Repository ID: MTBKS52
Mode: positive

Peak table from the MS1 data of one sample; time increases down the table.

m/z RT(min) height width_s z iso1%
169.011 1.93 1.7e1 5 - -
145.931 1.94 6.1e0 5 - -
107.070 1.94 4.3e0 3 - -
141.024 1.94 4.1e0 4 - -
118.094 1.94 4.1e0 3 - -
158.003 1.94 9.1e0 4 - -
155.005 1.95 1.9e1 5 - -
229.156 2.00 1.7e1 3 - -
158.011 2.00 6.1e0 4 - -
307.079 2.00 1.5e1 5 - -
130.053 2.00 8.1e0 4 - -
155.010 2.01 2.0e1 4 - -
129.103 2.01 7.1e0 3 - -
128.957 2.02 2.6e1 5 - -
102.092 2.02 1.6e1 17 - -
117.941 2.02 5.1e0 4 - -
102.133 2.02 5.1e0 4 - -
233.148 2.03 2.4e1 3 - -
258.151 2.03 1.7e1 3 - -
185.998 2.05 5.9e0 4 - -
166.093 2.09 4.1e0 2 - -
334.155 2.13 2.6e1 3 - -
135.949 2.13 4.1e0 6 - -
140.966 2.13 4.1e0 4 - -
249.048 2.15 4.1e0 7 - -
129.107 2.16 3.0e0 4 - -
139.966 2.16 1.0e1 4 - -
114.974 2.18 1.0e1 5 - -
129.948 2.18 3.0e0 4 - -
100.508 2.21 6.1e0 4 - -
171.153 2.22 1.0e1 5 - -
110.019 2.22 4.1e0 3 - -
114.057 2.22 3.0e0 3 - -
268.105 2.24 7.1e0 4 - -
157.998 2.25 8.6e0 5 - -
130.052 2.26 4.1e0 4 - -
156.969 2.27 8.1e0 6 - -
152.076 2.27 7.1e0 4 - -
132.108 2.27 4.1e0 3 - -
203.142 2.27 4.2e1 2 - -
111.028 2.28 9.5e0 5 - -
102.014 2.28 6.7e0 3 - -
169.985 2.28 4.1e0 4 - -
114.969 2.30 7.1e0 3 - -
186.961 2.33 2.3e1 6 - -
158.005 2.33 1.4e1 4 - -
107.066 2.33 4.1e0 5 - -
143.957 2.34 1.1e1 5 - -
309.121 2.34 4.1e0 3 - -
143.963 2.35 7.1e0 5 - -
112.021 2.35 5.1e0 4 - -
128.954 2.36 3.0e1 2 - -
111.023 2.36 1.3e1 4 - -
110.016 2.37 8.1e0 3 - -
117.937 2.37 5.1e0 5 - -
156.968 2.38 5.1e0 3 - -
217.159 2.40 2.7e1 3 - -
112.962 2.40 8.1e0 4 - -
114.974 2.40 8.1e0 5 - -
159.960 2.42 6.1e0 4 - -
155.006 2.43 2.6e1 9 - -
321.088 2.44 1.5e1 5 - -
107.075 2.44 7.1e0 3 - -
100.507 2.44 5.1e0 5 - -
126.955 2.44 3.0e0 3 - -
111.018 2.44 1.5e1 5 - -
139.023 2.45 5.1e0 5 - -
115.969 2.46 1.1e1 5 - -
110.019 2.46 8.1e0 7 - -
307.084 2.47 4.1e0 5 - -
112.956 2.48 6.1e0 3 - -
130.970 2.49 2.9e1 28 - -
143.961 2.49 6.6e0 3 - -
114.973 2.50 1.0e1 4 - -
169.987 2.50 6.1e0 4 - -
142.962 2.52 9.1e0 3 - -
155.000 2.53 2.2e1 5 - -
103.056 2.55 2.1e1 3 - -
168.087 2.55 1.5e1 4 - -
107.048 2.56 9.6e0 4 - -
398.147 2.59 1.3e1 4 - -
112.962 2.59 9.1e0 2 - -
137.062 2.60 2.8e1 3 - -
236.950 2.60 5.1e0 4 - -
139.973 2.61 8.1e0 5 - -
155.005 2.62 2.2e1 5 - -
186.964 2.62 1.5e1 6 - -
215.140 2.62 5.1e0 5 - -
111.981 2.63 6.9e0 4 - -
185.946 2.63 4.1e0 3 - -
318.200 2.65 1.5e1 3 - -
137.028 2.65 9.1e0 3 - -
260.159 2.65 4.1e0 3 - -
111.987 2.66 9.1e0 4 - -
153.956 2.66 4.1e0 2 - -
158.008 2.67 1.2e1 6 - -
433.185 2.68 5.1e0 3 - -
186.958 2.71 2.1e1 4 - -
159.969 2.71 7.1e0 3 - -
202.114 2.71 3.2e1 4 - -
102.091 2.71 1.8e1 4 - -
404.153 2.71 1.8e1 2 - -
111.024 2.72 1.3e1 12 - -
130.014 2.72 7.1e0 5 - -
128.955 2.73 2.8e1 15 - -
201.133 2.73 1.2e1 3 - -
110.024 2.74 7.1e0 3 - -
132.099 2.74 4.1e0 5 - -
130.968 2.75 2.8e1 7 - -
128.951 2.75 2.4e1 5 - -
173.130 2.75 1.0e1 3 - -
137.969 2.75 5.1e0 3 - -
117.940 2.76 6.1e0 4 - -
143.964 2.77 1.0e1 4 - -
115.966 2.77 9.1e0 3 - -
145.930 2.77 8.1e0 6 - -
422.165 2.78 6.1e0 6 - -
130.971 2.79 2.9e1 6 - -
111.022 2.79 1.5e1 4 - -
158.007 2.81 1.6e1 3 - -
128.956 2.82 2.6e1 9 - -
155.003 2.84 2.7e1 6 - -
100.512 2.84 6.1e0 6 - -
159.030 2.86 2.3e1 5 - -
132.108 2.86 9.1e0 4 - -
117.937 2.86 5.1e0 3 - -
145.929 2.88 1.0e1 8 - -
158.001 2.89 1.6e1 4 - -
112.965 2.89 6.1e0 5 - -
112.014 2.90 9.1e0 5 - -
130.971 2.91 2.5e1 4 - -
169.970 2.92 6.1e0 5 - -
247.128 2.93 1.1e1 2 - -
158.009 2.94 9.1e0 2 - -
128.957 2.95 2.7e1 5 - -
159.975 2.95 7.1e0 3 - -
445.235 2.96 3.0e0 5 - -
112.018 2.97 6.1e0 6 - -
155.005 2.99 2.8e1 5 - -
201.022 2.99 7.1e0 4 - -
114.973 2.99 1.0e1 3 - -
205.060 3.00 7.1e0 3 - -
499.107 3.01 1.2e1 3 - -
115.969 3.01 1.0e1 4 - -
186.959 3.04 2.0e1 5 - -
757.197 3.04 5.1e0 5 - -
158.006 3.05 1.0e1 3 - -
139.024 3.08 5.1e0 3 - -
102.091 3.10 2.2e1 9 - -
231.176 3.10 4.2e1 3 - -
100.509 3.10 1.0e1 8 - -
111.022 3.12 2.0e1 29 - -
229.161 3.13 3.1e1 6 - -
114.973 3.13 1.1e1 4 - -
112.957 3.13 6.2e0 3 - -
128.954 3.14 2.8e1 8 - -
155.004 3.14 2.4e1 9 - -
332.186 3.14 8.1e0 4 - -
159.964 3.15 6.1e0 3 - -
132.104 3.19 7.9e0 3 - -
111.982 3.20 1.2e1 8 - -
129.039 3.20 3.0e0 3 - -
192.070 3.20 2.0e1 3 - -
146.065 3.20 1.7e1 3 - -
144.084 3.20 6.5e0 2 - -
149.955 3.20 5.1e0 5 - -
112.958 3.21 7.2e0 4 - -
128.953 3.23 2.3e1 5 - -
145.929 3.23 5.3e0 5 - -
107.071 3.24 6.1e0 6 - -
114.974 3.25 7.1e0 4 - -
140.958 3.25 7.1e0 2 - -
102.031 3.25 6.1e0 4 - -
102.094 3.27 2.5e1 14 - -
143.954 3.28 6.6e0 4 - -
130.968 3.29 3.2e1 28 - -
185.990 3.31 1.1e1 6 - -
114.970 3.31 6.1e0 3 - -
391.282 3.31 4.1e0 3 - -
139.032 3.34 7.0e0 4 - -
208.938 3.34 4.1e0 5 - -
177.056 3.34 4.1e0 4 - -
107.079 3.35 4.9e0 7 - -
303.888 3.35 4.1e0 6 - -
149.948 3.36 8.7e0 4 - -
113.014 3.36 4.1e0 6 - -
158.003 3.37 1.0e1 4 - -
112.020 3.37 1.0e1 5 - -
100.510 3.37 9.1e0 7 - -
130.006 3.37 5.1e0 8 - -
100.011 3.37 3.0e0 6 - -
111.985 3.40 1.2e1 5 - -
114.969 3.40 7.1e0 6 - -
117.933 3.40 6.1e0 4 - -
130.970 3.41 2.6e1 9 - -
102.092 3.42 2.1e1 10 - -
110.019 3.42 1.0e1 10 - -
137.990 3.42 4.1e0 6 - -
128.953 3.43 2.7e1 2 - -
321.169 3.44 6.2e0 5 - -
